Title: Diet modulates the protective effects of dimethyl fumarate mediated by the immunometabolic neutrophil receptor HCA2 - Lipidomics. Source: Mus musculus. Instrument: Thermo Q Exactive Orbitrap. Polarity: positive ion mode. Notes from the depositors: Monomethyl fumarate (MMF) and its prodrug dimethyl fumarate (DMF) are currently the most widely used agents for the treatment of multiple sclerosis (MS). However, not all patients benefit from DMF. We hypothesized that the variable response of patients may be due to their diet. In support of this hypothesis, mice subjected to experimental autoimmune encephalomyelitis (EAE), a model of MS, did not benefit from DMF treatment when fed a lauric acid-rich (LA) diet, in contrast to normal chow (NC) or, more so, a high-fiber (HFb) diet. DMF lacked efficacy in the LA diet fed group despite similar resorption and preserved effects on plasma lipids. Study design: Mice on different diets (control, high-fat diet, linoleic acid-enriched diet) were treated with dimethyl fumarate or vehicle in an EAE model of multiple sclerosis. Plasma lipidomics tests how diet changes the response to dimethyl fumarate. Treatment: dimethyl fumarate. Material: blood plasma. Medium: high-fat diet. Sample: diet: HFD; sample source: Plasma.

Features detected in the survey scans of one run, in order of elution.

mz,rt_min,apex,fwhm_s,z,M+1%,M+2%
558.2918,2.74,5.9e6,17,-,-,-
1050.6493,2.74,2.1e6,12,-,-,-
898.5577,2.74,2.0e6,26,3,130,-
892.8072,2.74,1.9e6,24,-,-,-
854.5312,2.74,1.7e6,26,-,-,-
936.8330,2.74,1.6e6,35,-,-,-
1066.9947,2.74,1.2e6,17,-,-,-
1113.6751,2.78,1.4e6,17,-,-,-
508.3363,2.82,5.7e6,14,-,-,-
673.7681,2.82,1.8e6,14,3,147,-
925.8256,2.82,1.0e6,11,-,-,-
1008.2925,2.82,8.8e5,11,-,-,-
800.2525,2.87,3.8e6,14,-,-,-
778.2387,2.87,3.3e6,20,2,56,-
777.9870,2.87,2.7e6,20,2,125,-
800.5030,2.87,2.6e6,17,2,64,-
734.7152,2.87,2.4e6,14,2,74,-
700.9426,2.87,2.1e6,20,2,117,-
987.2818,2.87,1.9e6,17,3,211,-
920.2407,2.87,1.8e6,11,-,-,-
767.9873,2.87,1.7e6,14,2,108,-
857.5513,2.87,1.6e6,14,-,-,-
920.5768,2.87,1.4e6,14,-,-,-
844.2776,2.87,1.3e6,17,-,-,-
822.7689,2.87,1.0e6,20,-,-,-
934.9177,2.87,9.5e5,14,-,-,-
957.9308,2.91,6.2e6,14,3,135,-
400.3389,2.91,4.9e6,11,-,-,-
723.4581,2.91,4.9e6,17,-,-,-
534.2919,2.91,4.3e6,17,1,35,-
1115.6939,2.91,4.2e6,11,-,-,-
745.4709,2.91,4.1e6,20,-,-,-
1139.6939,2.91,4.0e6,8,1,59,-
756.2266,2.91,4.0e6,25,2,67,-
1002.2917,2.91,4.0e6,17,1,47,-
712.2009,2.91,3.9e6,32,1,37,-
712.4518,2.91,3.6e6,20,2,48,-
552.3406,2.91,3.4e6,11,-,-,-
733.9623,2.91,3.4e6,22,2,93,-
789.2463,2.91,3.3e6,29,2,58,-
1016.9651,2.91,2.8e6,8,-,-,-
916.2509,2.91,2.8e6,23,-,-,-
659.4269,2.91,2.6e6,14,-,-,-
1002.6266,2.91,2.4e6,14,-,-,-
688.7773,2.91,2.4e6,14,-,-,-
988.6216,2.91,2.4e6,20,-,-,-
533.2598,2.91,2.1e6,14,-,-,-
788.9946,2.91,2.1e6,17,-,-,-
979.6216,2.91,2.0e6,11,2,88,-
1051.1560,2.91,2.0e6,20,-,-,-
811.0078,2.91,2.0e6,20,-,-,-
528.3411,2.91,1.9e6,14,-,-,-
934.5830,2.91,1.8e6,23,-,-,-
822.5166,2.91,1.7e6,14,-,-,-
893.8904,2.91,1.7e6,20,-,-,-
1017.3004,2.91,1.7e6,17,-,-,-
1002.9588,2.91,1.7e6,14,3,111,-
988.9582,2.91,1.6e6,11,-,-,-
905.5688,2.91,1.5e6,14,-,-,-
718.1287,2.91,1.3e6,17,-,-,-
703.1184,2.91,1.3e6,17,-,-,-
752.4758,2.91,1.1e6,14,-,-,-
509.2600,2.91,1.0e6,11,-,-,-
972.6065,2.97,4.9e6,17,3,110,-
767.4854,2.97,4.8e6,32,1,38,-
943.2556,2.97,4.7e6,26,3,202,-
915.9181,2.97,3.9e6,20,-,-,-
701.1944,2.97,3.9e6,29,-,-,-
767.2328,2.97,3.3e6,22,2,96,-
1081.6331,2.97,2.7e6,18,-,-,-
935.5948,2.97,2.7e6,11,2,102,-
690.1876,2.97,2.7e6,17,-,-,-
744.9691,2.97,2.6e6,32,1,55,-
722.9562,2.97,2.6e6,32,-,-,-
615.0667,2.97,2.3e6,14,3,96,-
820.5130,2.97,2.1e6,29,-,-,-
679.4322,2.97,2.1e6,37,-,-,-
689.9360,2.97,1.8e6,32,2,90,-
629.7424,2.97,1.8e6,20,3,106,-
644.4170,2.97,1.6e6,25,3,120,-
957.6089,2.97,1.3e6,11,2,172,-
1024.6475,2.97,8.4e5,14,-,-,-
869.8790,3.02,1.0e7,29,3,139,-
899.2296,3.02,9.8e6,20,3,134,-
840.5285,3.02,9.2e6,29,3,115,-
913.9053,3.02,8.9e6,20,3,164,-
928.5802,3.02,7.7e6,22,3,133,-
855.2034,3.02,7.2e6,38,1,66,-
856.5446,3.02,6.0e6,32,-,-,-
891.5700,3.02,5.3e6,18,2,67,-
811.1776,3.02,5.2e6,37,-,-,-
745.2196,3.02,4.6e6,23,2,78,-
723.2072,3.02,4.6e6,20,2,65,-
811.8463,3.02,4.5e6,32,-,-,-
847.5439,3.02,4.5e6,24,2,90,-
869.5588,3.02,4.5e6,17,2,111,-
734.2134,3.02,4.0e6,23,1,43,-
797.1711,3.02,3.9e6,32,-,-,-
913.5837,3.02,3.3e6,12,2,97,-
861.5425,3.02,3.0e6,20,-,-,-
755.9756,3.02,2.4e6,35,2,135,-
864.2037,3.02,2.3e6,23,3,108,-
1318.3173,3.02,2.1e6,26,-,-,-
826.0343,3.02,1.6e6,21,-,-,-
875.8822,3.02,1.3e6,14,3,125,-
806.1721,3.02,1.3e6,29,3,94,-
855.8725,3.06,9.2e6,29,1,40,-
825.8526,3.06,7.0e6,32,3,118,-
1014.1497,3.06,5.6e6,14,-,-,-
825.5325,3.06,4.5e6,18,-,-,-
426.3548,3.06,3.7e6,14,-,-,-
1295.8050,3.06,3.1e6,12,2,83,-
679.1818,3.06,2.8e6,18,-,-,-
849.5279,3.06,2.5e6,20,3,79,-
1031.6384,3.06,2.2e6,32,-,-,-
765.9832,3.06,1.9e6,18,2,115,-
890.5596,3.06,1.6e6,29,-,-,-
814.8387,3.06,1.2e6,29,-,-,-
1029.6228,3.11,5.5e6,18,-,-,-
820.8468,3.11,2.8e6,15,-,-,-
857.2164,3.11,2.8e6,26,-,-,-
803.5197,3.11,2.4e6,18,2,80,-
835.5220,3.11,2.0e6,24,-,-,-
712.7023,3.11,2.0e6,34,-,-,-
1339.8274,3.11,2.0e6,20,-,-,-
1252.2767,3.11,1.6e6,23,-,-,-
779.4948,3.11,1.3e6,23,-,-,-
1229.7630,3.11,1.2e6,24,-,-,-
459.2450,3.16,9.4e6,29,1,25,-
842.2056,3.16,4.0e6,24,3,77,-
781.8268,3.16,3.8e6,30,3,138,-
812.1810,3.16,3.3e6,26,3,90,-
805.5027,3.16,3.1e6,24,3,113,-
835.1865,3.16,3.0e6,29,-,-,-
820.1794,3.16,2.9e6,18,1,38,-
886.9021,3.16,2.4e6,29,-,-,-
767.8207,3.16,2.3e6,27,-,-,-
846.8666,3.16,1.9e6,20,-,-,-
791.1625,3.16,1.6e6,35,3,97,-
313.2711,3.16,1.5e6,18,-,-,-
1208.2524,3.16,1.5e6,32,-,-,-
1119.6962,3.16,1.4e6,38,-,-,-
1030.6771,3.16,1.3e6,23,-,-,-
798.5158,3.16,1.3e6,21,-,-,-
1534.9953,3.21,8.6e6,12,1,98,-
811.5119,3.21,8.5e6,34,-,-,-
454.2898,3.21,8.3e6,12,-,-,-
796.5021,3.21,5.2e6,30,3,137,-
812.8550,3.21,2.9e6,27,-,-,-
782.8296,3.21,1.8e6,35,-,-,-
1076.1720,3.21,1.8e6,26,-,-,-
1026.6560,3.21,1.6e6,56,-,-,-
797.5059,3.21,1.6e6,43,3,131,-
738.1351,3.21,1.5e6,17,-,-,-
511.3859,3.27,6.0e6,12,-,-,-
767.1511,3.27,2.2e6,32,-,-,-
621.7420,3.27,1.8e6,20,-,-,-
1098.1852,3.27,1.1e6,12,-,-,-
551.3775,3.31,8.0e6,15,1,27,-
1069.1852,3.31,3.3e6,11,-,-,-
752.8112,3.31,2.5e6,12,3,132,-
492.3043,3.31,2.0e6,11,-,-,-
777.1663,3.31,2.0e6,11,3,151,-
791.8419,3.31,2.0e6,18,3,87,-
665.7684,3.31,1.9e6,11,-,-,-
680.4438,3.31,1.2e6,11,-,-,-
487.3492,3.36,6.7e6,11,1,23,-
1002.6433,3.36,6.6e6,20,2,91,-
733.1411,3.36,6.4e6,17,3,115,-
480.3054,3.36,4.9e6,17,1,27,-
747.8157,3.36,4.5e6,17,3,126,-
1024.6576,3.36,4.4e6,20,2,125,-
1047.1707,3.36,4.4e6,17,1,33,-
560.3075,3.36,3.8e6,15,-,-,-
902.0848,3.36,2.8e6,17,-,-,-
762.4916,3.36,2.7e6,26,3,145,-
1053.6737,3.36,2.3e6,11,-,-,-
923.5967,3.36,2.3e6,14,1,55,-
636.4179,3.36,2.2e6,20,3,94,-
1091.1974,3.36,1.8e6,15,2,130,-
945.6093,3.36,1.8e6,11,2,79,-
651.0927,3.36,1.7e6,11,3,112,-
884.0206,3.36,1.5e6,11,-,-,-
1047.6705,3.36,1.5e6,14,2,95,-
902.5870,3.36,1.2e6,11,-,-,-
950.1041,3.36,1.0e6,14,-,-,-
742.1411,3.36,9.4e5,11,-,-,-
612.3206,3.36,7.6e5,11,-,-,-
718.4657,3.41,7.7e6,14,3,133,-
980.6302,3.41,7.6e6,20,2,108,-
848.5088,3.41,4.1e6,17,2,90,-
870.5219,3.41,4.1e6,14,2,79,-
857.5572,3.41,3.9e6,20,2,77,-
817.9820,3.41,3.1e6,14,2,68,-
839.9952,3.41,3.0e6,17,2,67,-
879.5712,3.41,2.9e6,20,2,87,-
892.5355,3.41,2.9e6,11,2,95,-
914.5477,3.41,1.9e6,11,2,116,-
622.0758,3.41,1.9e6,11,-,-,-
607.0668,3.41,1.8e6,20,3,80,-
